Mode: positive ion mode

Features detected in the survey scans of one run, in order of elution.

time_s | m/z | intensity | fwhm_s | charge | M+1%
947 | 660.641 | 5.8e1 | 10 | - | -
947 | 638.652 | 5.7e1 | 10 | - | -
947 | 480.439 | 4.2e1 | 4 | - | -
947 | 684.650 | 2.7e1 | 5 | - | -
947 | 497.476 | 2.5e1 | 3 | - | -
947 | 624.645 | 6.9e1 | 8 | - | -
947 | 600.549 | 5.4e1 | 4 | - | -
947 | 532.482 | 4.5e1 | 8 | - | -
947 | 100.010 | 3.7e1 | 6 | - | -
947 | 656.607 | 3.3e1 | 3 | - | -
948 | 619.594 | 5.4e1 | 22 | - | -
948 | 621.610 | 4.7e1 | 12 | - | -
948 | 506.463 | 4.5e1 | 7 | - | -
948 | 395.219 | 4.1e1 | 6 | - | -
948 | 589.549 | 3.9e1 | 5 | - | -
948 | 226.951 | 3.9e1 | 5 | - | -
948 | 137.967 | 2.0e1 | 8 | - | -
948 | 543.566 | 2.0e1 | 5 | - | -
948 | 458.460 | 1.6e1 | 5 | - | -
948 | 570.596 | 3.3e1 | 5 | - | -
948 | 443.327 | 2.3e1 | 4 | - | -
948 | 527.238 | 2.2e1 | 6 | - | -
949 | 532.490 | 5.0e1 | 11 | - | -
949 | 407.337 | 4.2e1 | 7 | - | -
949 | 666.687 | 3.4e1 | 8 | - | -
949 | 686.639 | 2.8e1 | 4 | - | -
949 | 530.453 | 2.4e1 | 6 | - | -
949 | 100.956 | 1.7e1 | 5 | - | -
949 | 284.912 | 1.3e1 | 6 | - | -
949 | 607.594 | 5.3e1 | 3 | - | -
949 | 577.546 | 5.2e1 | 4 | - | -
949 | 583.594 | 4.0e1 | 7 | - | -
949 | 601.553 | 3.2e1 | 5 | - | -
949 | 145.954 | 2.9e1 | 3 | - | -
949 | 140.959 | 2.0e1 | 7 | - | -
949 | 129.989 | 1.4e1 | 8 | - | -
949 | 701.688 | 1.4e1 | 3 | - | -
950 | 539.529 | 4.9e1 | 5 | - | -
950 | 470.469 | 3.5e1 | 5 | - | -
950 | 158.967 | 3.1e1 | 6 | - | -
